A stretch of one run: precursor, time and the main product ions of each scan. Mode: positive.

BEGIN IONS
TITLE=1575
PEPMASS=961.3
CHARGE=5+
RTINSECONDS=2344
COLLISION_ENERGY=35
903.3 48
911.2 12
942.9 8
1143.9 20
1147.7 9
1148.5 34
1203.9 100
1204.6 34
1304.2 9
1594.9 16
END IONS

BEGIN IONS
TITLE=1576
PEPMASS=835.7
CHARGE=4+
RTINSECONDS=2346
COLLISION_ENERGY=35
758.7 59
759.6 25
766.0 20
803.2 20
817.8 27
818.6 17
822.7 100
1009.6 47
1077.4 38
1291.8 16
END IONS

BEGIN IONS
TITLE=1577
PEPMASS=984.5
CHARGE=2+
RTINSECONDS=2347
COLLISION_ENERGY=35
813.5 36
884.8 55
913.5 31
935.6 53
963.0 29
1055.8 37
1197.7 100
1451.9 44
1452.9 30
1626.0 34
END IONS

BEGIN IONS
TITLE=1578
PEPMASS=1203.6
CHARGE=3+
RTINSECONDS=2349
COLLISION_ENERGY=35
1111.8 41
1171.4 43
1186.1 57
1404.6 52
1462.1 78
1518.2 29
1561.7 100
1562.6 61
1611.7 72
1667.7 31
END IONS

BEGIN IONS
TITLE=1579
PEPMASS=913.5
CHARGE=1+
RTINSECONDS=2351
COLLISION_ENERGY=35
397.3 31
526.3 21
719.6 27
739.7 29
767.5 39
785.5 77
816.6 21
895.1 31
895.7 100
896.6 16
END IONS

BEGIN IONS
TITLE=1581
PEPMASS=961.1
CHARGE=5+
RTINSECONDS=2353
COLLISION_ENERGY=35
746.8 7
903.0 8
903.6 19
1144.2 19
1148.0 8
1148.7 28
1204.2 100
1237.4 7
1304.3 9
1594.8 9
END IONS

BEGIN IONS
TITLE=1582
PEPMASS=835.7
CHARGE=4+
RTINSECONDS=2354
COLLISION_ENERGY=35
758.6 100
765.8 73
803.3 61
817.3 42
818.2 46
821.8 31
822.6 98
855.7 34
1009.6 67
1291.7 37
END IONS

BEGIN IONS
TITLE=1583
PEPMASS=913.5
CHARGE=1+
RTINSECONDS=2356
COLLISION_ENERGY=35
397.3 23
517.5 9
526.4 18
654.5 13
719.5 16
739.5 21
767.4 31
785.5 57
816.6 14
895.6 100
END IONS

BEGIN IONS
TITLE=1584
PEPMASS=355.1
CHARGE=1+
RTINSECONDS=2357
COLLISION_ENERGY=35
267.0 100
285.0 20
337.2 5
339.2 4
END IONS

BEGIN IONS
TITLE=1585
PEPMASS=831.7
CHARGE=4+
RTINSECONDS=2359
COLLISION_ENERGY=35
596.7 22
758.6 37
773.4 53
798.4 22
816.6 36
818.8 100
1001.7 61
1002.4 58
1058.3 33
1058.9 28
END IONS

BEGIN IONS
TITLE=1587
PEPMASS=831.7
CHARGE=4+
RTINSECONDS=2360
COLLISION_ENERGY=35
605.6 18
758.5 34
773.3 36
814.2 20
816.4 20
818.6 100
944.4 21
1001.8 87
1058.5 41
1069.1 23
END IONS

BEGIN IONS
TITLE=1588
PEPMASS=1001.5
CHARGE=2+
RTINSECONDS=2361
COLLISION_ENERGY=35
758.6 39
829.8 100
845.5 34
932.6 83
944.1 86
944.8 23
984.0 25
1045.7 84
1187.9 75
1300.9 28
END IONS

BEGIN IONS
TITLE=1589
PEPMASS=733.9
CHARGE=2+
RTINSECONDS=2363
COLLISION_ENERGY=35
575.5 19
579.4 17
610.0 16
619.0 24
654.6 22
659.4 55
668.5 100
715.3 12
921.6 18
1034.7 18
END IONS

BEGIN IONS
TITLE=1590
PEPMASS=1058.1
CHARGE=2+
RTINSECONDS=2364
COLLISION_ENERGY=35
758.5 20
829.9 70
845.6 24
932.7 50
944.4 100
1045.7 52
1046.7 19
1187.9 58
1188.9 21
1300.9 21
END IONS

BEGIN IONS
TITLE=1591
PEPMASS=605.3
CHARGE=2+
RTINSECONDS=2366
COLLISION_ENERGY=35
492.3 19
546.2 21
566.3 37
574.7 39
587.1 46
588.1 100
596.8 57
745.4 25
937.7 26
994.6 28
END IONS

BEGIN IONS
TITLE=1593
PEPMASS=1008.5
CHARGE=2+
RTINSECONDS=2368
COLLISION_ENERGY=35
758.5 28
836.9 100
845.6 28
932.7 66
951.2 69
951.8 59
971.6 51
1045.7 62
1084.7 28
1201.8 64
END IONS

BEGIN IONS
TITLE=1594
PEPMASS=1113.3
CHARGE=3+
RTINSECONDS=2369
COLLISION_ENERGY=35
932.7 19
951.5 26
998.9 23
1038.4 23
1045.8 18
1201.9 24
1428.8 21
1429.7 28
1437.7 100
1438.6 55
END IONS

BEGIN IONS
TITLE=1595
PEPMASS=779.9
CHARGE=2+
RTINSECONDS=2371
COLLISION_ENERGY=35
514.4 52
601.4 46
627.5 29
658.2 46
758.5 50
771.3 30
845.6 31
932.6 100
933.7 25
1045.7 72
END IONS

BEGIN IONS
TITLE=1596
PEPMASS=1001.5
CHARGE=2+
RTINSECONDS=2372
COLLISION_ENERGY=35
758.6 28
829.9 83
845.6 25
932.6 54
944.4 100
979.3 34
984.4 25
1045.7 54
1187.9 64
1301.0 23
END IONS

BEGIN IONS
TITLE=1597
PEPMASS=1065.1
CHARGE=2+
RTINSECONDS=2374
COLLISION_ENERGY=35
758.5 27
836.6 54
932.6 62
951.3 100
1045.7 73
1046.8 31
1047.9 26
1084.6 24
1201.8 65
1315.0 25
END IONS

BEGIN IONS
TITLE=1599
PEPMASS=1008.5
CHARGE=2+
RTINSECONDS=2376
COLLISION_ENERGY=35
758.5 26
836.8 73
845.5 22
932.7 56
951.3 100
971.7 44
1045.7 63
1084.7 27
1201.8 61
1315.0 22
END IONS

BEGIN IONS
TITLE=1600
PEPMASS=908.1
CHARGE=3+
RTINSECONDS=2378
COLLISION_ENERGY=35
725.4 28
885.3 95
890.4 24
896.5 45
934.7 33
936.7 24
991.3 100
1040.6 33
1105.0 48
1197.9 41
END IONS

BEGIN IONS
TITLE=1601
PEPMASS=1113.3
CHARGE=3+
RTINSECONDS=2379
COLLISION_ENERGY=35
836.9 20
932.6 18
951.3 19
959.0 20
998.5 18
1045.7 22
1428.9 19
1429.6 26
1437.7 100
1438.6 54
END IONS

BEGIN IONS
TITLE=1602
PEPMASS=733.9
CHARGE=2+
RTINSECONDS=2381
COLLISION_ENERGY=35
575.5 18
579.4 18
609.9 13
619.0 27
654.5 33
659.5 56
668.5 100
715.4 13
921.7 14
1034.8 24
END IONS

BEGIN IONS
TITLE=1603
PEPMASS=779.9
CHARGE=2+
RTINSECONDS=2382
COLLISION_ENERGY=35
514.4 47
601.7 52
658.1 44
758.5 50
762.1 31
771.2 28
845.7 31
932.6 100
933.7 30
1045.7 77
END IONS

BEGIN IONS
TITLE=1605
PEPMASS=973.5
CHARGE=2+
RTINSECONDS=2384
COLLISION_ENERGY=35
802.8 22
838.1 8
868.6 13
913.6 100
914.6 20
1015.5 31
1033.6 13
1060.6 33
1320.8 21
1603.9 11
END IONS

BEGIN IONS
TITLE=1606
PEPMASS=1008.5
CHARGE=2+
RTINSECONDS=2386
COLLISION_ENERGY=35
758.5 27
836.9 91
845.5 26
932.6 63
951.5 100
971.6 42
991.4 24
1045.8 52
1084.8 24
1201.9 44
END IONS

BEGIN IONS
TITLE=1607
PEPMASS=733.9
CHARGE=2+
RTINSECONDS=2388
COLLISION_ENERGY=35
575.4 17
579.3 20
618.9 31
650.6 15
654.5 23
659.5 66
668.6 100
715.2 14
716.1 14
1034.6 16
END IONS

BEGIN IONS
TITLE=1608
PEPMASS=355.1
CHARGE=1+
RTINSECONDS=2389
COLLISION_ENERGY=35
267.0 100
284.9 18
337.1 5
339.1 4
END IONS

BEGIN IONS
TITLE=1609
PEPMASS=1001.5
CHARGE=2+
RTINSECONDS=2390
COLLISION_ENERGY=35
829.8 55
932.6 36
944.2 57
960.4 100
961.4 25
969.5 20
978.8 46
1041.4 38
1045.8 43
1187.8 35
END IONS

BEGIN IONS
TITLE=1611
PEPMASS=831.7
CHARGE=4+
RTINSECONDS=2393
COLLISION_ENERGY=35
758.6 47
759.7 47
773.4 47
780.4 28
816.7 28
817.8 29
818.8 100
1002.1 77
1009.0 26
1058.8 25
END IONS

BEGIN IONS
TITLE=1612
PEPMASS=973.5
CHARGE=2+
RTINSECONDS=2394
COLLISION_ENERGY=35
802.6 16
838.3 11
868.5 15
913.6 100
914.7 21
1015.6 31
1033.6 12
1060.7 34
1173.7 10
1320.8 23
END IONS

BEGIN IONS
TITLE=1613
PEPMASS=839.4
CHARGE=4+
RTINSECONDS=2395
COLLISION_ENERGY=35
758.5 100
770.4 22
771.0 100
808.3 52
821.5 25
826.3 90
860.7 58
896.6 27
999.0 32
1299.3 29
END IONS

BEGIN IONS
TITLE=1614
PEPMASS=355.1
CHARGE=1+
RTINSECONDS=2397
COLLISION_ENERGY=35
267.0 100
284.9 17
336.4 3
337.2 6
339.1 3
END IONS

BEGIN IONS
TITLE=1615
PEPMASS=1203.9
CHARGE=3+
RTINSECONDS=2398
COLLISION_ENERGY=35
1111.9 53
1171.5 67
1186.2 57
1187.0 42
1404.7 44
1461.7 52
1462.4 42
1561.7 95
1562.7 100
1612.2 43
END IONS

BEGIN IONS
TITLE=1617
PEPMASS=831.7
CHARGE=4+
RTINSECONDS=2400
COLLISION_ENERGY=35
758.6 34
759.9 34
773.1 25
780.8 23
814.4 19
816.3 24
818.6 100
1001.9 77
1058.6 38
1069.3 19
END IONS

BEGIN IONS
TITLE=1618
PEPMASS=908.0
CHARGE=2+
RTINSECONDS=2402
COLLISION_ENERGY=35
647.3 6
673.2 5
699.4 8
742.4 11
760.4 26
778.4 13
1037.7 100
1038.7 29
1150.7 8
1324.8 12
END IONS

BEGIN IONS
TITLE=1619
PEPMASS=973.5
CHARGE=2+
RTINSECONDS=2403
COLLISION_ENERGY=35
802.7 22
838.1 9
868.5 13
913.6 100
914.7 19
1015.6 30
1033.6 14
1060.7 35
1320.8 23
1604.0 9
END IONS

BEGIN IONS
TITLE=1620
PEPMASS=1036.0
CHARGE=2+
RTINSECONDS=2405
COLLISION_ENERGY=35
677.6 25
814.2 77
839.5 22
842.7 78
935.8 100
1004.3 24
1018.8 37
1215.8 87
1216.8 25
1401.8 35
END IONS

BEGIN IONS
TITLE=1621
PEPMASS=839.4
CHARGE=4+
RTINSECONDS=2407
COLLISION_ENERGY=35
758.5 80
764.9 24
770.3 23
771.1 65
808.4 48
821.8 21
826.3 100
860.6 41
1016.9 24
1299.1 21
END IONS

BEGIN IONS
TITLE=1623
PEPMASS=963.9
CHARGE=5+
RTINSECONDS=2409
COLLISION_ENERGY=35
746.7 5
903.5 22
911.0 6
946.6 5
947.4 5
1076.5 6
1147.5 7
1148.1 6
1152.2 19
1204.2 100
END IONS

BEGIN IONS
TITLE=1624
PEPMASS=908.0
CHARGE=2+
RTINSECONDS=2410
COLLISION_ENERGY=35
647.3 7
699.5 6
742.3 12
760.4 25
778.5 9
889.4 6
1037.7 100
1150.9 7
1237.7 9
1324.8 12
END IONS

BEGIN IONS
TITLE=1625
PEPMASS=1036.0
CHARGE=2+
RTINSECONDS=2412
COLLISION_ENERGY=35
677.6 21
814.2 61
839.5 17
842.8 48
935.8 100
1004.4 29
1017.7 22
1018.8 34
1215.8 67
1401.8 30
END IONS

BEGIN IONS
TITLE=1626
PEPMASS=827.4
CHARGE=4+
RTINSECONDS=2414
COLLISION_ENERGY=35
758.7 47
773.3 100
809.8 41
810.5 43
814.8 40
993.3 51
1001.9 99
1002.8 39
1028.2 46
1037.3 59
END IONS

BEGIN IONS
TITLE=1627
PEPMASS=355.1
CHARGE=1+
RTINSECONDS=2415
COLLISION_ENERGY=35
267.0 100
269.0 2
284.9 17
336.4 2
337.2 5
338.5 2
339.3 4
END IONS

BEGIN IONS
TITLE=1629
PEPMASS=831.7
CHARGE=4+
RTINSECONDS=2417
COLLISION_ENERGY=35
758.6 52
759.6 36
760.7 33
773.3 44
780.5 39
816.1 29
818.7 100
1001.6 72
1002.3 42
1058.1 25
END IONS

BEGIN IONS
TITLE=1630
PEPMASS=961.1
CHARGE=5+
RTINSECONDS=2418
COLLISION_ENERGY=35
746.8 10
903.3 21
911.1 8
939.2 8
944.0 9
1144.0 10
1148.4 30
1172.9 10
1204.1 100
1594.8 8
END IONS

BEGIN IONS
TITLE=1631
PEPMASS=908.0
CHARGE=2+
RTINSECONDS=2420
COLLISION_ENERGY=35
647.4 7
673.3 7
699.6 9
742.3 10
760.4 28
778.4 15
1037.7 100
1038.7 36
1150.8 9
1324.8 14
END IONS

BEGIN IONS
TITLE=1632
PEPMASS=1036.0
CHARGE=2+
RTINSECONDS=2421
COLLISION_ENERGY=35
677.5 28
814.1 63
842.6 52
935.6 100
1017.5 72
1018.4 69
1019.4 22
1215.9 80
1401.9 39
1684.0 36
END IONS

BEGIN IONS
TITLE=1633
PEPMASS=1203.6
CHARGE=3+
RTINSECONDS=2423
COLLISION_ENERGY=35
1111.6 68
1165.4 43
1171.3 77
1185.9 46
1187.0 63
1404.7 58
1461.7 85
1518.5 49
1561.7 100
1562.7 80
END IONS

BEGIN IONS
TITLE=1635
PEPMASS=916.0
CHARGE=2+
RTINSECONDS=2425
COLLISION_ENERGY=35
603.5 20
785.3 30
832.6 20
897.6 34
898.4 100
1046.8 18
1082.5 34
1329.8 27
1457.5 16
1556.9 28
END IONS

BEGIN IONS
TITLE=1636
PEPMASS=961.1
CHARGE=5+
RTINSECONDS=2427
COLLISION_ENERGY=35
653.6 8
903.4 18
938.7 7
941.7 6
942.7 7
943.5 9
1144.1 13
1148.5 21
1168.8 7
1204.0 100
END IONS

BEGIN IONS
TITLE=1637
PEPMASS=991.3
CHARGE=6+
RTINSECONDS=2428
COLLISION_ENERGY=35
835.5 34
972.7 27
973.7 42
974.6 25
1075.6 24
1113.7 80
1125.7 32
1154.5 100
1165.0 30
1200.9 24
END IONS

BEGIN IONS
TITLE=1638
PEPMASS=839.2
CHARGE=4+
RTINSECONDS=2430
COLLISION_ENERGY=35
758.6 100
764.9 41
770.6 60
771.2 76
808.6 56
822.2 36
826.1 99
826.7 54
860.6 50
891.3 46
END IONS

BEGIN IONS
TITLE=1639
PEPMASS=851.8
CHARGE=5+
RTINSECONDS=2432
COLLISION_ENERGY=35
918.1 10
950.7 17
989.4 50
993.7 100
1134.1 10
1172.2 25
1223.6 15
1224.2 10
1229.2 44
1229.8 37
END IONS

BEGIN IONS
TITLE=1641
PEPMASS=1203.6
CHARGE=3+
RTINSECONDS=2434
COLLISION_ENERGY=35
1111.5 55
1170.8 45
1186.0 70
1405.0 66
1461.7 73
1552.8 50
1553.8 44
1561.7 100
1562.7 74
1611.7 62
END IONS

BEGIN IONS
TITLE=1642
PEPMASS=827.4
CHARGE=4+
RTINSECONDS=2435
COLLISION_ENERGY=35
758.5 49
773.1 64
773.8 67
809.3 54
810.3 70
814.5 100
816.7 50
993.5 43
1002.4 93
1037.1 44
END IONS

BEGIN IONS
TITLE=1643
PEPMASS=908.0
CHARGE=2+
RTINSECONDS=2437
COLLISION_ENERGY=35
699.4 8
742.3 14
760.6 21
778.5 12
848.9 9
885.4 10
889.2 10
890.3 12
1037.7 100
1324.8 9
END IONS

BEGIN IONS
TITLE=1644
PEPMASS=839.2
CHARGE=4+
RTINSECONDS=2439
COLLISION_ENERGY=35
758.6 62
770.7 42
808.3 55
820.9 51
821.8 28
825.9 100
860.5 30
1016.7 31
1068.0 31
1073.5 32
END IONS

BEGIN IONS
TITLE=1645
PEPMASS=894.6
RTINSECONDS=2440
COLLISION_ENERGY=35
742.7 51
758.6 30
759.7 35
806.3 33
836.7 51
837.5 37
845.3 36
855.3 35
876.8 100
877.6 62
END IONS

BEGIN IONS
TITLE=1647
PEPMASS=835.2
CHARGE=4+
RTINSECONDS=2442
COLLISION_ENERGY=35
758.6 58
759.6 43
765.4 90
780.3 47
803.1 42
817.4 28
822.3 100
1008.7 49
1009.5 31
1291.2 49
END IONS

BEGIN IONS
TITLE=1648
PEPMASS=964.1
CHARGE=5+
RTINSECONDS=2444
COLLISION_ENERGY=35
653.6 8
746.6 10
903.5 37
1083.3 7
1147.8 13
1152.2 33
1172.4 9
1203.9 100
1204.6 69
1309.2 7
END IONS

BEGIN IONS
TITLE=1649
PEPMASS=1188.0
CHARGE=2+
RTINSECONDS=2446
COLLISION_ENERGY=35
794.6 18
952.7 14
1067.9 17
1127.7 26
1143.9 15
1157.9 19
1169.8 60
1170.8 100
1368.8 27
1586.8 27
END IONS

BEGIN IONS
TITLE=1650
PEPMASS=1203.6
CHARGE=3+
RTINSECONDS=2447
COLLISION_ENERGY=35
1184.8 34
1185.9 71
1187.0 37
1188.6 27
1361.1 36
1404.5 31
1461.6 37
1553.1 30
1561.7 100
1611.3 62
END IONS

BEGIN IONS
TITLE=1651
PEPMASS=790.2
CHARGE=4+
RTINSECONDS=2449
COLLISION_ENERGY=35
711.2 82
732.4 83
741.4 98
772.2 78
773.2 59
805.9 59
869.8 80
991.7 86
1011.5 100
1019.9 70
END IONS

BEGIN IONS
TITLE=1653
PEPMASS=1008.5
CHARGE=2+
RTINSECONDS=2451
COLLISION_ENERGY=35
758.5 27
836.8 97
845.5 25
932.6 54
951.5 100
971.6 44
991.5 27
1045.7 52
1084.7 26
1201.9 50
END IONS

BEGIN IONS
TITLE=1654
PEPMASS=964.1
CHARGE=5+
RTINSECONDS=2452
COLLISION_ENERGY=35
746.8 15
903.4 32
911.0 7
938.1 10
1076.4 7
1147.6 12
1152.2 32
1204.0 100
1204.6 53
1308.9 10
END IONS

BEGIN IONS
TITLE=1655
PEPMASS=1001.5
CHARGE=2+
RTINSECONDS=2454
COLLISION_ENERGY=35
758.5 31
829.9 100
932.7 65
944.1 62
944.8 58
983.6 26
1045.7 60
1046.7 26
1070.7 23
1187.9 55
END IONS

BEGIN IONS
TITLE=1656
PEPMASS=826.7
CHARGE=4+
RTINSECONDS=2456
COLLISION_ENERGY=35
758.5 40
773.3 100
808.3 32
809.6 46
810.6 39
812.5 50
814.4 45
942.8 36
1001.7 59
1002.4 59
END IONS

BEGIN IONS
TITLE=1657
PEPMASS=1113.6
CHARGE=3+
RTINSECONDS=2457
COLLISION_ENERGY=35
932.6 25
951.4 38
999.0 18
1038.6 19
1201.3 48
1202.2 57
1428.8 17
1429.5 21
1437.7 73
1438.5 100
END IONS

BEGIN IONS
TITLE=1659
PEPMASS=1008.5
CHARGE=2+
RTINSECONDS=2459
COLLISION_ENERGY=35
758.6 26
836.6 53
837.4 53
845.6 26
932.7 61
951.5 100
971.7 43
1045.7 47
1084.8 24
1201.9 49
END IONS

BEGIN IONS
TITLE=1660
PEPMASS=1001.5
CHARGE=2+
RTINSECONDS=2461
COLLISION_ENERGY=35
829.5 63
830.3 31
932.7 58
933.7 28
944.5 100
983.5 35
1045.7 56
1046.8 26
1187.8 52
1188.8 28
END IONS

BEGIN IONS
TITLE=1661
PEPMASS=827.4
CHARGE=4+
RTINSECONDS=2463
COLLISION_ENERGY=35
758.5 100
773.1 85
773.8 79
809.8 71
810.6 71
812.6 66
814.4 72
1001.6 71
1002.4 84
1037.0 75
END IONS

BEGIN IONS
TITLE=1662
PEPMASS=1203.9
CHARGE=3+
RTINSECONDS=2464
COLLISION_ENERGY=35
1112.0 60
1171.4 57
1185.8 43
1404.6 47
1461.6 81
1462.4 56
1561.6 100
1562.4 84
1611.2 82
1612.2 48
END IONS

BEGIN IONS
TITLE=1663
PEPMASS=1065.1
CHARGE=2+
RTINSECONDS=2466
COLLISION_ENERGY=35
836.7 66
932.7 61
951.1 62
1045.6 100
1046.7 62
1047.9 41
1201.8 70
1246.8 55
1281.9 44
1324.9 54
END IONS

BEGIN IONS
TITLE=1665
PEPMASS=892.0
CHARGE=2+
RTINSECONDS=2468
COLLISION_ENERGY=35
454.2 5
579.2 8
583.4 5
597.4 5
678.3 10
696.4 30
728.6 5
771.0 49
1087.7 100
1186.8 18
END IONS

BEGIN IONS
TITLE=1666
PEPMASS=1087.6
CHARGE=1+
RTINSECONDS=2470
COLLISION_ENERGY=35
368.3 7
481.4 13
710.4 7
727.6 21
728.5 100
840.5 17
843.5 5
941.6 8
1069.0 5
1069.8 10
END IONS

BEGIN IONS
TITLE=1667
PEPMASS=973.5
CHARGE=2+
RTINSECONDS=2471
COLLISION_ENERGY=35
802.6 19
838.1 11
868.5 14
913.6 100
1015.7 36
1033.7 10
1060.7 35
1173.7 10
1320.9 25
1604.0 14
END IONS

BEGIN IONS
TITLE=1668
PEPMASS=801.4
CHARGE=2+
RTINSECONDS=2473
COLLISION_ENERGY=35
643.4 35
714.4 45
728.2 41
783.8 39
843.5 55
971.6 55
972.7 27
1171.7 100
1172.8 53
1357.9 26
END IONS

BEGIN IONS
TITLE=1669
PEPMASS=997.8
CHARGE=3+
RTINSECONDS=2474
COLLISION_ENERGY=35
949.0 80
949.6 56
979.9 100
1073.2 53
1077.7 62
1230.2 49
1295.1 54
1323.2 69
1423.4 56
1424.1 56
END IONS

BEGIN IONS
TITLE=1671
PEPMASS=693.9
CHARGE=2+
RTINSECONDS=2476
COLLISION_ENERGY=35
540.4 29
601.1 26
605.3 18
669.5 38
675.2 16
676.2 22
782.4 57
853.5 40
940.6 100
1053.7 22
END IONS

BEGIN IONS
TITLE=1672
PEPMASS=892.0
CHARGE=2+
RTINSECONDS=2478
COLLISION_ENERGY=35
454.3 6
579.3 9
678.3 12
696.4 35
697.4 7
771.3 71
1087.7 100
1088.8 39
1186.8 19
1187.8 8
END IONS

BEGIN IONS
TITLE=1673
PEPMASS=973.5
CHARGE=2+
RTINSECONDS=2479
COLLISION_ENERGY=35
802.7 24
838.3 12
868.5 14
913.6 100
914.7 26
1015.6 38
1033.5 12
1060.7 37
1320.8 19
1321.9 11
END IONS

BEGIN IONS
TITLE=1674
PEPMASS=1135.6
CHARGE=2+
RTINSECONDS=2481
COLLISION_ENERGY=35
992.4 6
1001.4 100
1050.5 7
1051.2 8
1117.6 6
1258.7 8
1414.7 8
1653.9 15
1655.0 4
1741.2 4
END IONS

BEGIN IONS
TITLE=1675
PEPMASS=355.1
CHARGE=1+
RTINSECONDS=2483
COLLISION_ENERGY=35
267.0 100
269.1 2
284.9 19
337.1 7
339.1 5
END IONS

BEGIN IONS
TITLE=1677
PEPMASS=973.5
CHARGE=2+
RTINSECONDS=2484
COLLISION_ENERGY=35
802.6 14
838.1 8
868.5 15
913.6 100
1015.7 31
1033.6 12
1060.6 34
1173.9 13
1320.8 27
1603.9 14
END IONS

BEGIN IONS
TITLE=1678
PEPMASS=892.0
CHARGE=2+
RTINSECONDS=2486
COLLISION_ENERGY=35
678.3 11
696.4 33
697.4 8
728.6 8
771.2 66
874.4 8
1087.7 100
1088.8 34
1186.8 19
1187.9 9
END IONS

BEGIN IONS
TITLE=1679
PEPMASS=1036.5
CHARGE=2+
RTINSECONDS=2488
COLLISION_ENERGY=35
814.7 61
842.9 85
897.6 45
935.9 100
936.7 67
1012.7 44
1018.9 68
1019.8 49
1215.7 53
1216.6 73
END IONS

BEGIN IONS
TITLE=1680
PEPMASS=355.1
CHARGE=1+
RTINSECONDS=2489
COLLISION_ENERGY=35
267.0 100
284.9 17
337.2 6
339.1 4
END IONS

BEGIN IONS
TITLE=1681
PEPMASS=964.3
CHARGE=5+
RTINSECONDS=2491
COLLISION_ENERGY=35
746.7 9
903.5 40
937.9 11
945.6 11
946.7 16
1147.8 12
1152.1 41
1176.6 10
1203.9 100
1204.5 90
END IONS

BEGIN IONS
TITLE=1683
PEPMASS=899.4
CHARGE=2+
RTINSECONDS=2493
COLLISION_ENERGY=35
272.2 35
435.3 62
696.5 28
810.6 57
1196.7 33
1295.8 29
1363.8 54
1509.8 45
1526.8 100
1527.8 42
END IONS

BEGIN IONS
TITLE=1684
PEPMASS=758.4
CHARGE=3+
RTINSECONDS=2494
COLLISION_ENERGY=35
474.3 47
740.9 100
741.6 32
746.7 79
775.6 47
900.5 34
1000.8 49
1041.1 46
1050.1 58
1050.7 38
END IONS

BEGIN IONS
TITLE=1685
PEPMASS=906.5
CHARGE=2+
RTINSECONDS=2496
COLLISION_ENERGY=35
272.2 29
435.4 53
810.5 61
888.9 37
1210.8 43
1309.8 32
1377.7 50
1522.9 29
1523.8 39
1540.9 100
END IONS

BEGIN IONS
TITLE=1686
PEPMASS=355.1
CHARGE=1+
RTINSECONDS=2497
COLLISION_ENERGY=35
267.0 100
284.9 17
337.1 6
339.2 4
END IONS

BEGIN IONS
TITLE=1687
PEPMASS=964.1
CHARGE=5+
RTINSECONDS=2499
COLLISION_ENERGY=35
746.5 6
903.3 17
911.5 9
941.8 9
945.8 16
946.7 13
1147.7 12
1152.2 19
1204.0 100
1308.7 8
END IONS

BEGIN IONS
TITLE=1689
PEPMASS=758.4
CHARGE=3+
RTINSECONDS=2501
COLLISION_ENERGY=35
474.4 42
740.9 100
741.6 36
746.6 58
775.6 47
900.8 31
965.4 32
1000.6 31
1041.3 60
1050.3 79
END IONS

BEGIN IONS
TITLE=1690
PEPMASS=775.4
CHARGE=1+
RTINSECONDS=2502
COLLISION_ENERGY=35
345.4 59
466.2 21
484.2 23
727.5 26
731.6 53
740.7 20
745.5 40
756.5 19
757.5 100
758.5 65
END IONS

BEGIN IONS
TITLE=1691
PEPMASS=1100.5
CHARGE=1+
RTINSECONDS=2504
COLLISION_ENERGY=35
914.6 13
953.5 12
983.5 30
1001.6 56
1038.6 12
1056.7 17
1064.6 11
1072.6 47
1082.0 23
1082.7 100
END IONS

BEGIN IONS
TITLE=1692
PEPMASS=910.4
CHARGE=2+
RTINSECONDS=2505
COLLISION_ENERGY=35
865.3 64
879.8 43
880.8 26
888.9 77
893.4 45
894.3 22
895.8 49
902.0 100
1548.9 38
1549.9 32
END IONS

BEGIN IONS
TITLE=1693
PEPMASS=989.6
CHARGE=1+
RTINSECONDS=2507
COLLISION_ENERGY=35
903.9 25
941.5 10
942.5 12
943.5 13
945.0 14
945.8 100
960.1 11
970.6 47
971.6 82
972.6 17
END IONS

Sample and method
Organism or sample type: Homo sapiens
Mass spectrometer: Thermo LTQ XL
Run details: fraction: gel slice H; method: gel loaded with 2ug_Protein; material: sweat; treatment: exercise on treadmill; chromatography: Reversed phase; Easy-Spray PepMap 50µm x 150µm, 100Å, 2µm
Study: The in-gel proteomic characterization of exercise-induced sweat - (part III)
